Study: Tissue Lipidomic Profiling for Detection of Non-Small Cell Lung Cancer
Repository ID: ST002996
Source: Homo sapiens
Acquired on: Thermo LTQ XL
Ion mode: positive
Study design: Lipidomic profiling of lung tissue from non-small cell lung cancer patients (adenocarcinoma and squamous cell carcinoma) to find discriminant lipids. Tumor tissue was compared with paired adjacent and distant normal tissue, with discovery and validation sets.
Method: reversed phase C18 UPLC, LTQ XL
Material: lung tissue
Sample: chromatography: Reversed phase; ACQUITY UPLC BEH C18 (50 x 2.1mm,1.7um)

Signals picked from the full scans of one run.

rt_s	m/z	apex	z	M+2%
833	121.122	1.2e5	-	-
837	808.669	1.5e5	1	10
838	824.657	1.2e6	1	11
838	646.580	4.6e5	1	7
838	384.349	2.9e5	1	-
838	772.589	2.7e5	1	7
838	620.564	1.8e5	1	6
841	102.128	1.3e5	-	-
842	848.657	4.6e5	1	-
845	799.673	1.4e6	1	10
845	761.657	2.9e5	1	7
846	121.122	1.2e5	-	-
847	780.595	3.5e6	1	13
847	746.609	6.2e5	1	6
848	813.689	6.4e5	1	9
848	822.640	1.2e5	1	-
849	831.699	1.1e6	1	9
849	772.626	3.3e5	1	-
849	844.609	1.9e5	1	-
850	776.621	5.3e5	1	7
850	874.672	2.5e5	1	-
851	802.635	2.7e5	1	8
852	866.667	2.3e5	1	12
853	773.658	8.1e5	-	-
853	1354.899	1.5e5	1	27
854	667.529	2.3e5	1	-
854	1337.872	1.9e5	1	25
854	121.122	1.3e5	-	-
855	662.576	4.4e6	1	10
855	850.674	2.6e6	1	13
855	586.543	5.2e5	1	4
855	818.594	2.6e5	1	-
855	688.590	2.0e5	1	5
858	748.626	4.7e6	1	11
858	617.513	1.1e5	1	5
859	612.559	1.7e6	1	6
860	824.658	1.7e6	1	-
860	774.642	1.4e6	1	8
860	782.609	1.9e5	1	9
860	829.682	1.1e5	1	-
862	876.689	2.6e6	1	14
863	800.659	5.5e5	1	7
864	806.610	4.8e5	1	7
867	780.595	8.8e5	1	5
867	826.671	6.4e5	1	-
867	664.590	4.3e5	1	5
867	704.562	3.4e5	1	5
867	1134.793	2.8e5	1	13
867	578.589	1.9e5	1	4
867	760.588	1.3e5	1	-
867	828.694	1.2e5	-	-
868	638.575	2.6e6	1	9
868	730.579	1.4e6	1	7
868	734.573	2.1e5	1	-
868	832.624	1.5e5	1	11
869	643.530	1.9e5	1	5
871	852.688	4.1e5	1	7
871	620.601	3.6e5	1	5
871	756.593	1.1e5	1	9
872	647.462	1.6e6	1	7
872	816.651	7.3e5	1	6
873	835.667	1.4e5	1	10
874	892.681	1.1e5	1	15
876	813.690	2.9e7	1	15
876	972.738	2.3e5	1	15
877	790.638	9.9e5	1	7
877	814.716	1.1e5	1	26
878	813.726	1.7e5	1	17
880	646.617	9.9e5	1	5
880	594.584	2.0e5	1	-
882	842.665	1.7e5	-	-
883	787.675	1.4e7	1	13
883	839.703	3.5e5	1	9
883	620.600	2.4e5	-	-
883	664.590	1.3e5	1	-
884	868.681	1.4e5	-	-
887	1265.852	3.8e5	1	20
887	121.122	2.1e5	-	-
888	832.244	5.6e5	1	53
888	902.702	1.5e5	1	-
891	810.687	1.3e6	1	8
891	774.606	3.0e5	1	6
891	824.618	1.2e5	1	28
892	690.607	7.2e5	1	6
892	734.573	1.8e5	1	-
892	102.128	1.2e5	-	-
892	784.672	9.9e5	1	8
892	876.689	4.1e5	1	-
892	904.719	2.5e5	1	11
893	815.703	2.9e6	1	11
894	648.631	1.3e5	1	7
895	666.642	2.9e5	1	6
896	634.616	4.1e5	1	6
896	648.595	1.1e5	1	6
897	827.704	1.2e6	1	-
897	789.690	1.1e6	1	7
899	878.705	3.5e6	1	16
899	121.122	2.0e5	-	-
899	608.600	1.2e5	1	7
900	1356.915	1.2e5	1	26
901	801.690	7.1e6	1	14
901	1339.889	1.8e5	1	22
902	833.714	2.3e5	1	9
903	852.689	1.1e6	1	-
903	828.690	5.1e5	1	8
903	776.658	3.9e5	1	7
904	614.575	6.8e5	1	5
905	834.641	2.3e5	1	8
906	640.591	1.0e6	1	6
906	854.703	7.0e5	1	7
906	846.626	3.8e5	1	8
906	121.122	2.1e5	-	-
907	632.637	7.8e5	1	5
907	666.606	2.5e5	1	5
907	384.349	2.1e5	1	-
907	758.609	1.9e5	1	7
907	808.624	1.4e5	1	-
907	831.698	1.3e5	1	-
909	606.621	3.6e5	1	5
910	798.687	5.0e5	1	8
910	1136.809	4.2e5	1	16
910	102.128	1.6e5	1	-
911	830.711	1.4e5	-	-
912	844.683	4.1e5	1	11
912	670.613	2.0e5	1	7
912	870.697	2.0e5	1	10
913	1318.239	3.9e5	1	40
913	630.621	3.5e5	1	2
914	648.632	8.9e6	1	10
914	1296.259	1.4e6	1	33
915	841.720	9.0e5	1	8
915	1270.240	1.5e5	1	34
916	974.754	2.8e5	1	13
916	906.263	2.3e5	1	51
917	622.616	1.7e6	1	8
917	121.122	1.9e5	-	-
918	815.706	2.5e7	1	15
922	837.683	1.8e5	-	-
922	906.734	1.4e5	1	15
924	121.122	2.1e5	-	-
924	802.637	1.1e5	1	9
927	812.704	1.8e6	1	12
927	650.647	4.9e5	1	5
930	662.648	3.3e5	1	6
930	624.632	2.1e5	1	5
931	830.707	6.1e5	1	10
932	818.723	4.4e5	1	3
932	856.719	2.7e5	1	11
932	668.657	2.1e5	1	6
934	636.632	1.9e6	1	9
934	880.720	4.4e5	1	9
935	829.720	9.2e5	-	-
935	874.657	3.2e5	1	9
935	102.128	1.7e5	-	-
936	642.606	3.1e5	1	6
936	804.688	2.8e5	1	8
937	666.642	1.3e5	1	-
938	812.660	3.4e5	1	9
938	121.122	2.3e5	-	-
939	980.284	3.4e5	1	83
940	634.653	6.7e5	1	7
940	608.636	1.8e5	1	4
941	102.128	2.2e5	-	-
942	872.714	1.8e5	1	9
943	846.698	1.3e5	1	10
944	676.663	2.7e5	1	8
946	1028.793	1.6e5	1	17
947	121.122	2.6e5	-	-
948	650.648	6.8e6	1	11
948	1300.289	7.3e5	1	35
948	632.637	3.4e5	1	-
949	843.736	5.5e5	1	10
949	672.629	2.7e5	1	6
949	1322.269	2.4e5	1	34
951	121.122	2.6e5	-	-
951	830.667	2.5e5	1	7
952	102.128	2.5e5	-	-
953	121.122	2.8e5	-	-
954	966.759	1.8e5	1	14
957	1054.303	3.4e5	1	96
957	653.666	1.3e5	1	2
960	121.122	2.2e5	-	-
962	992.776	3.6e5	1	-
962	664.663	2.9e5	1	6
962	832.719	1.4e5	1	10
963	102.128	2.6e5	-	-
963	942.759	1.6e5	1	-
964	121.122	2.6e5	-	-
965	1030.810	1.9e5	1	12
966	636.668	2.1e5	1	7
970	994.791	2.0e5	1	-
971	968.777	1.8e6	1	24
971	102.128	2.7e5	-	-
971	121.122	2.7e5	-	-
971	107.643	1.1e5	-	-
972	678.679	1.6e5	1	6
973	1128.322	2.4e5	1	-
973	102.128	2.3e5	-	-
976	880.724	5.2e6	1	21
976	885.676	1.2e5	1	14
979	944.776	1.2e6	1	-
980	918.759	2.4e5	1	-
982	970.792	5.2e5	1	-
983	102.128	2.6e5	1	-
984	868.744	1.8e5	1	-
985	102.128	2.2e5	-	-
985	121.123	2.0e5	-	-
986	996.808	5.9e5	1	-
987	894.760	4.9e5	1	-
988	1203.342	2.9e5	1	57
988	121.122	2.7e5	-	-
988	1202.341	2.3e5	-	-
989	1491.011	1.1e5	1	-
990	844.744	3.5e5	1	10
991	121.122	2.5e5	-	-
993	870.760	1.1e6	1	-
993	972.806	7.2e5	1	-
994	1467.016	1.6e6	1	-
994	102.310	1.3e5	-	-
996	946.791	1.8e6	1	-
996	105.201	1.1e5	-	-
997	920.776	3.0e6	1	-
997	998.821	2.3e5	1	-
997	102.310	1.8e5	-	-
997	102.421	1.2e5	-	-
998	1493.027	1.6e5	1	-
998	102.533	1.0e5	-	-
999	102.128	2.1e5	-	-
999	1024.837	1.8e5	1	-
1000	121.122	3.1e5	-	-
1001	1276.359	1.8e5	1	-
1002	922.791	3.5e6	1	-
1002	102.534	2.1e5	-	-
1002	714.621	2.0e5	1	8
1002	102.645	1.3e5	-	-
1003	896.777	3.4e6	1	-
1005	1469.026	9.3e5	-	-
1006	1000.837	2.3e5	1	17
1009	898.791	6.0e6	1	-
1009	846.760	1.3e6	1	12
1009	974.822	6.8e5	1	-
1009	1470.032	5.6e5	-	-
1009	820.743	3.8e5	1	11
1009	121.122	3.7e5	-	-
1009	1026.852	1.3e5	1	27
1010	872.777	6.4e6	1	19
1013	1350.378	1.6e5	1	-
1014	690.622	6.7e5	1	8
1014	1052.868	1.4e5	1	23
1015	948.806	1.8e6	1	-
1015	1363.210	3.7e5	1	43
1015	1495.043	2.6e5	1	-
1015	716.637	1.3e5	1	9
1015	105.424	1.1e5	-	-
1016	102.758	1.7e5	-	-
1016	950.821	1.9e6	1	17
1016	121.122	3.6e5	-	-
1016	105.648	1.1e5	-	-
1017	886.790	1.4e5	1	12
1017	860.775	1.4e5	1	13
1018	102.869	1.5e5	-	-
1019	102.758	2.5e5	-	-
1020	924.807	4.2e6	1	-
1020	976.837	5.1e5	1	-
1020	1471.039	2.9e5	1	-
1020	102.128	2.4e5	-	-
1021	1002.852	1.7e5	1	-
1021	1497.056	1.6e5	1	-
1022	102.869	1.6e5	-	-
1022	1425.397	1.3e5	1	100
1024	102.758	1.2e5	-	-
1025	1315.211	9.4e5	1	39
1025	666.621	5.2e5	1	7
1025	100.091	3.6e5	-	-
1026	879.744	1.8e5	1	14
1026	369.353	1.1e5	1	-
1027	874.792	9.7e6	1	20
1027	900.806	6.7e6	1	20
1027	822.759	6.2e5	1	10
1027	121.122	4.2e5	-	-
1027	100.091	4.0e5	-	-
1027	100.202	2.4e5	-	-
1027	796.742	1.5e5	1	10
1027	905.758	1.1e5	1	16
1028	848.776	4.0e6	1	16
1028	1341.224	2.2e5	1	47
1029	692.637	2.8e5	1	10
1030	1367.239	1.5e5	1	44
1031	102.128	2.1e5	-	-
1031	718.653	5.2e5	1	9
1032	121.122	3.5e5	-	-
1032	102.982	1.5e5	-	-
1033	952.837	1.4e6	1	-
1033	1499.416	1.2e5	-	-
1034	121.122	3.0e5	-	-
1035	978.852	3.2e5	1	-
1035	862.790	2.7e5	1	9
1035	888.806	2.5e5	1	12
1035	836.774	1.2e5	1	12
1036	102.128	3.0e5	-	-
1037	926.822	2.8e6	1	-
1037	102.982	1.7e5	-	-
1037	103.093	1.1e5	-	-
1039	100.315	2.0e5	-	-
1040	102.128	2.4e5	-	-
1041	121.122	3.7e5	-	-
1041	100.427	1.4e5	-	-
1044	876.807	6.0e6	1	20
1044	902.822	4.5e6	1	21
1044	850.791	3.8e6	1	18
1044	881.759	1.4e5	1	14
1045	824.775	1.6e6	1	13
1045	928.836	1.2e6	1	-
1045	100.315	2.6e5	-	-
1047	1319.242	8.1e5	1	38
1048	369.353	1.6e5	1	2
1049	121.122	4.2e5	-	-
1049	102.128	2.6e5	-	-
1049	1293.224	1.5e5	1	36
1050	954.853	6.4e5	1	-
1050	980.867	1.6e5	1	-
1051	746.684	1.1e5	1	10
1052	102.128	3.0e5	-	-
1052	864.806	2.1e5	1	10
1052	890.821	1.7e5	1	11
1054	102.128	2.6e5	-	-
1056	102.128	2.6e5	-	-
1058	930.853	7.0e5	1	16
1058	956.868	2.1e5	1	-
1059	904.839	2.0e6	1	20
1059	100.539	1.2e5	-	-
1060	878.823	2.2e6	1	19
1060	121.122	4.1e5	-	-
1060	102.128	3.1e5	-	-
1061	852.807	1.1e6	1	14
1064	102.128	3.5e5	-	-
1067	121.122	2.9e5	-	-
1067	102.128	2.6e5	-	-
1070	121.122	3.8e5	-	-
1070	102.128	3.7e5	-	-
1071	958.885	1.4e5	1	16
1072	932.870	2.1e5	1	14
1075	102.128	3.3e5	-	-
1075	907.857	2.3e5	1	-
1076	121.122	3.2e5	-	-
1077	102.128	3.8e5	-	-
